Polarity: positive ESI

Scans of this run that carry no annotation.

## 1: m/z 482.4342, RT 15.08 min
89.064 / 4 | 119.951 / 4 | 133.076 / 9 | 133.086 / 25 | 136.987 / 5 | 143.002 / 4 | 157.078 / 5 | 163.147 / 5 | 177.111 / 10 | 189.126 / 4 | 218.981 / 4 | 222.059 / 5 | 224.065 / 5 | 225.041 / 9 | 229.037 / 5 | 243.043 / 5 | 264.093 / 4 | 282.859 / 5 | 283.174 / 100 | 283.244 / 7 | 291.134 / 5 | 299.059 / 10 | 300.069 / 4 | 304.915 / 4 | 340.296 / 5 | 341.055 / 8 | 379.323 / 5 | 413.251 / 5 | 423.292 / 5 | 432.077 / 5 | 433.175 / 4 | 441.248 / 5 | 465.378 / 38 | 466.333 / 4 | 466.383 / 19 | 480.362 / 9

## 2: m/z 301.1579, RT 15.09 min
91.050 / 40 | 95.084 / 68 | 113.059 / 100 | 115.964 / 44 | 133.083 / 44 | 136.061 / 68 | 151.151 / 46 | 162.104 / 38 | 182.127 / 53 | 189.086 / 49 | 193.918 / 46 | 200.115 / 38 | 203.106 / 43 | 203.145 / 41 | 203.887 / 65 | 208.866 / 44 | 217.209 / 49 | 225.888 / 41 | 226.892 / 44 | 228.872 / 50 | 232.131 / 37 | 235.910 / 49 | 239.112 / 35 | 239.887 / 44 | 240.902 / 46 | 241.982 / 47 | 242.075 / 41 | 255.108 / 37 | 255.900 / 41 | 264.914 / 37 | 267.044 / 38 | 267.903 / 40 | 279.908 / 35 | 283.175 / 62 | 283.260 / 47 | 297.885 / 35

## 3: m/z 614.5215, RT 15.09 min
89.060 / 27 | 111.037 / 7 | 133.083 / 26 | 177.111 / 32 | 190.913 / 8 | 199.138 / 10 | 215.134 / 11 | 221.075 / 7 | 225.037 / 9 | 235.105 / 7 | 283.177 / 7 | 284.176 / 8 | 299.061 / 10 | 300.060 / 16 | 301.055 / 12 | 301.077 / 7 | 303.022 / 7 | 313.746 / 7 | 337.264 / 22 | 337.282 / 33 | 355.066 / 21 | 356.068 / 6 | 357.055 / 15 | 357.079 / 7 | 358.073 / 9 | 397.237 / 7 | 415.251 / 100 | 415.292 / 19 | 416.251 / 17 | 420.002 / 7 | 476.129 / 7 | 579.111 / 8 | 595.152 / 8 | 597.444 / 11 | 597.461 / 9 | 612.174 / 9

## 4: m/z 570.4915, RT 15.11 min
89.059 / 13 | 133.085 / 20 | 177.112 / 21 | 183.212 / 4 | 371.228 / 100 | 371.260 / 4 | 371.284 / 10 | 371.298 / 8 | 372.230 / 26 | 385.147 / 5 | 553.429 / 30 | 554.438 / 8 | 554.511 / 6 | 554.527 / 6

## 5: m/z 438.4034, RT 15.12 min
89.059 / 10 | 133.087 / 17 | 151.096 / 5 | 177.113 / 10 | 195.121 / 9 | 239.149 / 100 | 239.184 / 6 | 240.151 / 15 | 421.353 / 12

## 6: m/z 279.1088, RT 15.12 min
95.081 / 5 | 105.044 / 4 | 121.028 / 12 | 129.074 / 7 | 149.024 / 100 | 150.024 / 18 | 153.065 / 8 | 167.038 / 9 | 173.052 / 13 | 183.037 / 4 | 201.044 / 14 | 219.053 / 24 | 219.072 / 10 | 220.063 / 7 | 237.092 / 4

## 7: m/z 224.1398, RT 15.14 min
91.051 / 46 | 91.062 / 9 | 93.071 / 15 | 102.947 / 20 | 114.959 / 18 | 116.974 / 15 | 118.041 / 19 | 120.969 / 7 | 121.065 / 58 | 132.961 / 40 | 145.076 / 20 | 148.965 / 15 | 149.069 / 22 | 150.028 / 38 | 150.963 / 10 | 156.975 / 30 | 161.982 / 41 | 163.037 / 23 | 163.063 / 18 | 165.056 / 100 | 165.977 / 25 | 166.071 / 43 | 191.072 / 18 | 200.971 / 12 | 201.975 / 15 | 221.811 / 10

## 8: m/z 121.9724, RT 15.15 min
78.034 / 69 | 79.052 / 86 | 81.054 / 80 | 94.047 / 80 | 95.057 / 100 | 96.047 / 74 | 99.949 / 69 | 103.024 / 23 | 106.071 / 69 | 107.073 / 89

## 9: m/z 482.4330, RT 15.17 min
89.060 / 6 | 133.086 / 13 | 177.111 / 13 | 239.147 / 6 | 283.174 / 100 | 283.216 / 7 | 284.177 / 11 | 465.381 / 8

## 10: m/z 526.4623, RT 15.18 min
89.060 / 11 | 133.085 / 14 | 173.091 / 4 | 177.118 / 13 | 177.138 / 4 | 178.113 / 5 | 184.073 / 7 | 221.141 / 7 | 309.188 / 4 | 327.203 / 100 | 327.233 / 9 | 328.203 / 22 | 337.267 / 4 | 478.826 / 4 | 509.401 / 10 | 509.442 / 7 | 523.596 / 35 | 524.605 / 25

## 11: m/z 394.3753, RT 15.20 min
89.059 / 21 | 133.087 / 21 | 177.110 / 12 | 195.123 / 100 | 196.129 / 4 | 377.326 / 6

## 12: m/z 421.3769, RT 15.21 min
83.048 / 21 | 127.112 / 48 | 133.082 / 43 | 149.022 / 100 | 149.045 / 23 | 163.163 / 20 | 171.142 / 19 | 195.120 / 17 | 210.183 / 20 | 210.796 / 18 | 211.236 / 23 | 218.103 / 19 | 222.139 / 20 | 239.151 / 67 | 253.918 / 19 | 257.261 / 20 | 269.290 / 19 | 279.158 / 22 | 281.139 / 19 | 281.154 / 19 | 287.029 / 19 | 309.234 / 18 | 310.061 / 19 | 323.880 / 18 | 333.220 / 19 | 339.024 / 19 | 339.171 / 24 | 341.271 / 19 | 373.958 / 18 | 375.318 / 18 | 385.319 / 21 | 387.184 / 18 | 405.360 / 18 | 419.085 / 18 | 419.235 / 33 | 419.251 / 56

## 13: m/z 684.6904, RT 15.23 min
90.052 / 21 | 149.040 / 12 | 150.135 / 17 | 225.042 / 37 | 239.094 / 52 | 239.995 / 12 | 264.268 / 86 | 265.256 / 15 | 265.279 / 14 | 282.278 / 100 | 283.276 / 19 | 285.011 / 18 | 287.003 / 14 | 300.286 / 33 | 300.295 / 23 | 301.301 / 19 | 310.306 / 14 | 313.119 / 17 | 355.072 / 18 | 357.059 / 19 | 357.073 / 13 | 359.027 / 67 | 360.014 / 18 | 360.048 / 12 | 378.036 / 11 | 419.082 / 13 | 429.081 / 75 | 430.088 / 20 | 431.084 / 29 | 458.744 / 13 | 630.592 / 11 | 648.650 / 12 | 666.646 / 53 | 666.779 / 15 | 667.648 / 13 | 684.684 / 71

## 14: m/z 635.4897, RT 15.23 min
79.064 / 34 | 87.046 / 33 | 99.081 / 33 | 101.095 / 32 | 108.083 / 33 | 126.052 / 31 | 161.157 / 33 | 175.134 / 66 | 204.196 / 32 | 215.188 / 32 | 216.835 / 34 | 217.112 / 31 | 224.081 / 31 | 229.023 / 31 | 247.202 / 42 | 261.168 / 50 | 276.194 / 34 | 284.728 / 32 | 285.209 / 65 | 314.220 / 37 | 337.277 / 51 | 342.749 / 73 | 352.758 / 37 | 369.263 / 36 | 371.767 / 32 | 395.259 / 37 | 395.276 / 37 | 435.300 / 57 | 453.294 / 100 | 467.317 / 48 | 469.323 / 46 | 470.327 / 42 | 493.351 / 45 | 494.361 / 32 | 526.355 / 37 | 618.428 / 42

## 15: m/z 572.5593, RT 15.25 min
89.060 / 18 | 93.069 / 6 | 125.136 / 6 | 133.085 / 8 | 177.110 / 7 | 198.151 / 6 | 239.996 / 6 | 252.265 / 8 | 254.274 / 10 | 264.251 / 10 | 264.268 / 46 | 264.285 / 15 | 265.251 / 11 | 265.273 / 11 | 266.246 / 6 | 270.280 / 9 | 272.253 / 7 | 282.281 / 72 | 300.288 / 31 | 301.287 / 14 | 301.291 / 11 | 309.274 / 6 | 314.273 / 6 | 315.285 / 15 | 371.222 / 32 | 468.348 / 7 | 530.340 / 6 | 536.507 / 27 | 537.499 / 6 | 553.432 / 23 | 554.515 / 100 | 554.620 / 7 | 555.508 / 42 | 556.524 / 28 | 570.427 / 7 | 570.457 / 42

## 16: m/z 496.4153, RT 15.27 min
83.083 / 11 | 89.059 / 22 | 133.085 / 42 | 155.141 / 11 | 161.078 / 20 | 177.113 / 42 | 195.118 / 22 | 199.132 / 28 | 203.883 / 12 | 205.111 / 11 | 215.156 / 12 | 215.864 / 11 | 257.242 / 32 | 257.252 / 25 | 270.314 / 13 | 283.177 / 56 | 301.787 / 11 | 317.810 / 11 | 320.797 / 12 | 325.212 / 11 | 327.209 / 11 | 338.300 / 13 | 341.851 / 11 | 353.054 / 12 | 379.007 / 11 | 383.818 / 11 | 394.225 / 13 | 399.787 / 22 | 413.280 / 13 | 421.829 / 11 | 451.368 / 100 | 452.368 / 17 | 459.807 / 15 | 472.402 / 12 | 477.462 / 14 | 494.567 / 74

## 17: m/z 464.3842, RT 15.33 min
171.138 / 100 | 171.158 / 12 | 171.169 / 4 | 281.177 / 5 | 359.981 / 5

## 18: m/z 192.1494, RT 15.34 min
77.037 / 6 | 78.045 / 6 | 79.053 / 7 | 80.055 / 6 | 89.039 / 16 | 90.046 / 7 | 93.071 / 6 | 95.054 / 5 | 103.053 / 23 | 104.049 / 5 | 105.069 / 92 | 106.072 / 21 | 107.032 / 5 | 107.051 / 14 | 107.067 / 7 | 108.909 / 14 | 118.039 / 5 | 121.970 / 17 | 123.962 / 5 | 133.064 / 100 | 134.070 / 12 | 134.088 / 6 | 135.044 / 68 | 145.036 / 7 | 151.933 / 5 | 174.094 / 8 | 190.159 / 11

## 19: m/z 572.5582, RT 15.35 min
83.089 / 4 | 89.059 / 7 | 96.086 / 4 | 133.086 / 6 | 223.147 / 5 | 240.268 / 5 | 252.262 / 10 | 254.282 / 5 | 264.267 / 22 | 265.166 / 4 | 265.253 / 6 | 265.273 / 6 | 270.279 / 5 | 282.277 / 54 | 282.315 / 5 | 283.278 / 11 | 300.285 / 5 | 315.266 / 6 | 371.228 / 17 | 518.494 / 9 | 535.412 / 5 | 536.491 / 7 | 536.514 / 12 | 537.500 / 15 | 537.523 / 5 | 553.422 / 7 | 554.422 / 5 | 554.442 / 10 | 554.472 / 4 | 554.514 / 100 | 554.598 / 6 | 555.509 / 35 | 556.536 / 6 | 570.357 / 5 | 570.451 / 15

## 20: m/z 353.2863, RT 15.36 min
101.095 / 19 | 103.074 / 100 | 104.078 / 15 | 107.073 / 15 | 111.099 / 7 | 119.074 / 13 | 131.081 / 14 | 138.981 / 15 | 157.182 / 7 | 163.135 / 14 | 175.128 / 32 | 180.114 / 13 | 185.187 / 13 | 187.077 / 11 | 206.860 / 13 | 222.868 / 14 | 228.127 / 10 | 234.073 / 16 | 244.106 / 11 | 258.985 / 10 | 260.231 / 15 | 275.228 / 11 | 279.084 / 11 | 289.301 / 10 | 294.106 / 8 | 300.932 / 9 | 307.111 / 12 | 308.862 / 11 | 308.895 / 12 | 326.782 / 8 | 334.277 / 13 | 335.188 / 12 | 336.284 / 16 | 337.315 / 15 | 351.175 / 19 | 351.218 / 11

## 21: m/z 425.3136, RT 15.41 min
110.094 / 34 | 120.090 / 28 | 149.022 / 64 | 149.025 / 100 | 150.030 / 26 | 160.997 / 23 | 165.022 / 25 | 167.031 / 26 | 174.936 / 24 | 199.933 / 25 | 203.944 / 26 | 210.103 / 34 | 224.959 / 25 | 239.152 / 55 | 257.185 / 24 | 267.119 / 23 | 284.039 / 23 | 290.072 / 25 | 298.224 / 25 | 301.137 / 45 | 315.089 / 25 | 321.977 / 26 | 329.129 / 23 | 337.903 / 25 | 369.122 / 42 | 377.082 / 32 | 380.108 / 25 | 385.174 / 43 | 385.214 / 25 | 407.306 / 29 | 407.341 / 80 | 409.312 / 26 | 411.272 / 28 | 423.304 / 32 | 423.342 / 26 | 425.319 / 89

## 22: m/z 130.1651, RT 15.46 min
78.984 / 5 | 86.069 / 20 | 121.965 / 100 | 127.041 / 6

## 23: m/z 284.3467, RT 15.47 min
92.059 / 47 | 102.131 / 47 | 123.118 / 65 | 128.009 / 45 | 141.072 / 59 | 141.092 / 65 | 173.173 / 47 | 184.155 / 53 | 185.143 / 57 | 187.142 / 47 | 191.055 / 53 | 191.142 / 53 | 200.093 / 49 | 201.097 / 53 | 201.125 / 67 | 217.902 / 49 | 225.876 / 65 | 226.076 / 51 | 230.892 / 53 | 233.911 / 57 | 236.890 / 45 | 236.937 / 63 | 240.098 / 59 | 240.872 / 61 | 246.914 / 100 | 251.980 / 47 | 256.891 / 49 | 259.890 / 49 | 260.001 / 51 | 261.891 / 100 | 261.915 / 57 | 268.040 / 49 | 269.195 / 53 | 279.916 / 96 | 282.131 / 49 | 282.316 / 51

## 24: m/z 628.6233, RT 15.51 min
89.058 / 14 | 133.090 / 28 | 149.131 / 15 | 182.191 / 14 | 193.049 / 14 | 199.134 / 22 | 201.004 / 15 | 211.102 / 14 | 216.184 / 14 | 221.141 / 14 | 230.111 / 16 | 255.235 / 24 | 264.273 / 50 | 265.257 / 19 | 270.273 / 16 | 270.287 / 16 | 282.279 / 51 | 283.271 / 14 | 292.316 / 14 | 300.289 / 42 | 301.293 / 16 | 301.920 / 14 | 310.298 / 17 | 312.126 / 15 | 322.309 / 14 | 329.139 / 20 | 341.175 / 14 | 343.135 / 24 | 344.131 / 22 | 386.127 / 14 | 415.256 / 100 | 416.256 / 43 | 485.211 / 14 | 574.557 / 17 | 610.578 / 93 | 611.563 / 18

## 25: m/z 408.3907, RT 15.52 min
89.058 / 12 | 133.084 / 11 | 195.122 / 100 | 195.156 / 4 | 196.126 / 8 | 250.176 / 4

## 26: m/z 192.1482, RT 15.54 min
90.043 / 9 | 103.056 / 6 | 105.068 / 69 | 105.078 / 30 | 106.071 / 17 | 106.084 / 9 | 107.050 / 61 | 108.906 / 6 | 108.914 / 9 | 108.925 / 4 | 116.972 / 8 | 118.042 / 11 | 118.051 / 9 | 119.049 / 8 | 121.966 / 6 | 123.959 / 6 | 123.985 / 10 | 130.064 / 7 | 133.064 / 100 | 133.088 / 7 | 134.069 / 14 | 135.042 / 86 | 135.112 / 5 | 148.112 / 7 | 159.094 / 10 | 159.103 / 9 | 160.047 / 4 | 174.026 / 8 | 190.159 / 6 | 192.152 / 11

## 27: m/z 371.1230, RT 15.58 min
81.069 / 9 | 82.073 / 9 | 90.977 / 9 | 121.065 / 10 | 129.056 / 16 | 131.107 / 10 | 165.092 / 9 | 197.230 / 9 | 227.126 / 24 | 261.987 / 14 | 267.024 / 9 | 268.973 / 15 | 268.983 / 25 | 269.007 / 17 | 269.987 / 16 | 285.008 / 100 | 286.016 / 20 | 286.062 / 18 | 287.002 / 12 | 299.058 / 12 | 300.069 / 16 | 303.013 / 23 | 317.043 / 9 | 324.377 / 10 | 353.157 / 11 | 355.063 / 44 | 355.087 / 17 | 355.094 / 17 | 356.074 / 21 | 357.061 / 15 | 357.078 / 9 | 368.426 / 44 | 369.291 / 83 | 369.311 / 21 | 369.405 / 15 | 369.428 / 70

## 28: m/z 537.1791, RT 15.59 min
167.060 / 39 | 175.005 / 17 | 223.064 / 100 | 225.042 / 73 | 283.033 / 17 | 284.323 / 31 | 285.010 / 23 | 285.025 / 21 | 286.005 / 23 | 289.165 / 15 | 297.083 / 20 | 298.344 / 29 | 299.062 / 60 | 299.081 / 36 | 300.055 / 19 | 300.064 / 19 | 301.054 / 20 | 327.201 / 51 | 337.273 / 16 | 343.130 / 21 | 352.772 / 15 | 355.067 / 58 | 355.093 / 24 | 356.075 / 17 | 357.053 / 22 | 367.042 / 20 | 371.102 / 33 | 373.101 / 40 | 398.370 / 20 | 453.301 / 16 | 479.268 / 26 | 495.216 / 23 | 497.283 / 20 | 503.100 / 24 | 504.106 / 30 | 528.439 / 16

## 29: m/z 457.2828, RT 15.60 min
91.052 / 51 | 131.084 / 43 | 144.086 / 26 | 151.018 / 31 | 153.126 / 31 | 158.960 / 26 | 163.073 / 29 | 165.088 / 28 | 198.179 / 28 | 202.027 / 26 | 204.971 / 26 | 206.966 / 27 | 281.157 / 26 | 300.120 / 32 | 315.182 / 48 | 329.131 / 32 | 345.129 / 84 | 346.139 / 48 | 366.195 / 29 | 382.113 / 26 | 382.811 / 27 | 400.104 / 41 | 407.054 / 26 | 407.085 / 40 | 415.118 / 26 | 418.192 / 26 | 421.486 / 28 | 422.096 / 28 | 423.114 / 66 | 423.133 / 100 | 423.169 / 27 | 424.134 / 41 | 424.307 / 27 | 425.121 / 27 | 439.335 / 39 | 455.314 / 43

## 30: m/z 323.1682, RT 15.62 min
95.099 / 73 | 97.065 / 70 | 99.083 / 58 | 105.057 / 73 | 121.099 / 62 | 127.903 / 58 | 141.112 / 58 | 141.166 / 60 | 148.120 / 73 | 154.069 / 60 | 161.085 / 73 | 163.114 / 65 | 167.994 / 60 | 173.050 / 65 | 173.090 / 40 | 193.020 / 73 | 193.030 / 88 | 199.107 / 52 | 201.067 / 77 | 205.072 / 85 | 241.195 / 52 | 246.910 / 83 | 247.177 / 65 | 249.871 / 52 | 255.174 / 52 | 265.211 / 38 | 277.126 / 52 | 280.088 / 70 | 294.119 / 77 | 305.137 / 100 | 305.161 / 55 | 305.209 / 35 | 306.135 / 73 | 321.244 / 48 | 323.165 / 70

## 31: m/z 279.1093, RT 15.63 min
77.038 / 4 | 95.002 / 7 | 96.009 / 4 | 121.028 / 18 | 121.038 / 4 | 149.022 / 100 | 149.051 / 7 | 150.025 / 13 | 151.085 / 5 | 155.086 / 7 | 171.038 / 8 | 173.048 / 11 | 179.160 / 5 | 201.046 / 12 | 219.058 / 53

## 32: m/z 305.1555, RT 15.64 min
91.054 / 31 | 93.069 / 14 | 107.071 / 11 | 109.024 / 35 | 112.121 / 9 | 113.059 / 100 | 118.065 / 11 | 118.980 / 14 | 121.031 / 9 | 131.091 / 9 | 147.158 / 8 | 148.082 / 13 | 149.006 / 14 | 157.098 / 11 | 165.020 / 13 | 168.090 / 12 | 175.061 / 10 | 192.975 / 10 | 193.010 / 65 | 193.035 / 14 | 194.014 / 11 | 211.022 / 10 | 217.859 / 11 | 224.897 / 9 | 226.113 / 12 | 230.887 / 11 | 234.050 / 7 | 253.031 / 13 | 267.056 / 11 | 288.192 / 7 | 288.213 / 11 | 289.228 / 11 | 303.108 / 9 | 303.150 / 15 | 303.265 / 13 | 305.155 / 15

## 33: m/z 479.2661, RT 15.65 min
83.084 / 21 | 98.982 / 37 | 120.954 / 22 | 140.079 / 19 | 155.137 / 24 | 175.025 / 19 | 186.059 / 24 | 187.081 / 21 | 197.985 / 19 | 207.138 / 23 | 250.188 / 19 | 256.302 / 23 | 281.164 / 36 | 283.175 / 74 | 283.219 / 24 | 290.014 / 19 | 295.223 / 19 | 299.062 / 25 | 300.069 / 20 | 306.278 / 100 | 306.306 / 23 | 309.026 / 19 | 311.122 / 39 | 311.140 / 20 | 311.175 / 21 | 312.132 / 19 | 324.035 / 20 | 393.293 / 21 | 394.107 / 26 | 396.021 / 19 | 400.793 / 19 | 429.104 / 19 | 439.128 / 36 | 441.341 / 26 | 475.208 / 27 | 477.389 / 20

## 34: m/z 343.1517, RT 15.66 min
83.100 / 39 | 97.063 / 39 | 98.991 / 50 | 101.083 / 42 | 109.102 / 44 | 140.066 / 65 | 141.070 / 52 | 149.058 / 50 | 151.106 / 48 | 169.089 / 44 | 173.042 / 48 | 177.054 / 37 | 211.067 / 37 | 211.209 / 35 | 224.131 / 47 | 225.081 / 44 | 233.900 / 47 | 243.210 / 56 | 244.937 / 42 | 265.191 / 50 | 275.119 / 50 | 283.263 / 37 | 288.151 / 37 | 299.052 / 35 | 299.311 / 52 | 301.079 / 100 | 301.164 / 60 | 301.266 / 37 | 307.129 / 52 | 307.148 / 50 | 307.234 / 50 | 326.271 / 48 | 327.153 / 52 | 327.195 / 44 | 341.179 / 60 | 341.277 / 37

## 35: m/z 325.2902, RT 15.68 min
93.069 / 18 | 103.056 / 16 | 104.109 / 13 | 107.086 / 16 | 111.118 / 16 | 113.096 / 18 | 147.082 / 14 | 150.019 / 20 | 155.145 / 18 | 163.037 / 15 | 168.078 / 15 | 172.135 / 15 | 174.990 / 19 | 190.996 / 15 | 193.016 / 20 | 193.035 / 18 | 196.079 / 20 | 198.035 / 19 | 202.051 / 16 | 206.082 / 16 | 219.059 / 17 | 220.932 / 18 | 222.228 / 18 | 257.097 / 18 | 265.086 / 15 | 271.165 / 14 | 273.183 / 13 | 278.223 / 16 | 279.098 / 28 | 280.198 / 14 | 281.106 / 14 | 306.151 / 12 | 307.132 / 14 | 309.234 / 14 | 323.184 / 14 | 325.294 / 100

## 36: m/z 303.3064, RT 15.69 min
81.072 / 47 | 84.086 / 27 | 91.053 / 19 | 92.058 / 21 | 95.069 / 31 | 109.030 / 14 | 109.061 / 31 | 113.059 / 100 | 114.061 / 35 | 136.054 / 66 | 136.062 / 46 | 147.091 / 29 | 173.118 / 22 | 177.089 / 31 | 177.129 / 30 | 184.064 / 25 | 193.009 / 22 | 193.903 / 29 | 199.001 / 26 | 202.073 / 22 | 209.132 / 24 | 212.243 / 22 | 224.051 / 19 | 229.109 / 25 | 244.865 / 17 | 256.216 / 23 | 256.886 / 23 | 257.114 / 20 | 262.932 / 25 | 265.293 / 31 | 267.196 / 28 | 268.198 / 24 | 269.928 / 19 | 284.264 / 19 | 286.252 / 18 | 301.128 / 24

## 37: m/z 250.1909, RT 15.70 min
89.027 / 18 | 110.999 / 9 | 122.056 / 11 | 127.041 / 5 | 133.971 / 14 | 150.064 / 18 | 159.086 / 11 | 159.985 / 13 | 164.130 / 13 | 167.941 / 11 | 177.084 / 13 | 184.962 / 15 | 196.965 / 100 | 198.113 / 6 | 199.040 / 16 | 202.099 / 16 | 205.065 / 20 | 207.063 / 18 | 213.176 / 21 | 214.984 / 10 | 218.115 / 6 | 221.891 / 14 | 223.980 / 17 | 232.110 / 14 | 232.985 / 13 | 233.172 / 23 | 233.860 / 8 | 241.986 / 46 | 248.225 / 17

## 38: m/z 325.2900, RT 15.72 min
81.070 / 100 | 97.100 / 74 | 107.087 / 72 | 121.968 / 65 | 139.082 / 70 | 198.018 / 56 | 210.880 / 58 | 267.104 / 63 | 270.283 / 60 | 279.100 / 79 | 303.001 / 65 | 309.067 / 70 | 309.358 / 77 | 323.222 / 81

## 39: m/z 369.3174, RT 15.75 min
85.100 / 74 | 101.060 / 82 | 119.012 / 82 | 140.112 / 85 | 141.068 / 91 | 149.133 / 74 | 166.960 / 68 | 173.092 / 82 | 175.148 / 91 | 177.162 / 88 | 192.157 / 68 | 219.151 / 79 | 229.194 / 74 | 231.078 / 91 | 233.811 / 74 | 245.155 / 88 | 257.013 / 76 | 268.261 / 100 | 283.284 / 65 | 302.173 / 65 | 306.285 / 65 | 309.070 / 68 | 311.129 / 76 | 312.134 / 65 | 323.126 / 91 | 325.163 / 88 | 325.301 / 59 | 345.160 / 79 | 362.919 / 76 | 367.092 / 88 | 367.168 / 56 | 367.207 / 65 | 367.268 / 76 | 367.333 / 79

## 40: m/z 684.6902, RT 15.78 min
149.132 / 14 | 167.056 / 24 | 168.058 / 10 | 225.042 / 28 | 227.120 / 16 | 229.142 / 17 | 239.093 / 38 | 264.270 / 14 | 269.175 / 14 | 280.300 / 15 | 282.280 / 100 | 282.300 / 10 | 285.009 / 22 | 299.060 / 41 | 300.290 / 29 | 301.296 / 11 | 310.311 / 15 | 337.271 / 53 | 338.290 / 10 | 343.138 / 11 | 351.246 / 10 | 351.261 / 11 | 355.064 / 11 | 355.082 / 12 | 359.030 / 34 | 369.267 / 14 | 429.085 / 41 | 430.083 / 16 | 431.093 / 16 | 435.351 / 13 | 531.404 / 33 | 532.422 / 11 | 631.479 / 12 | 666.644 / 54 | 667.638 / 12 | 684.695 / 29
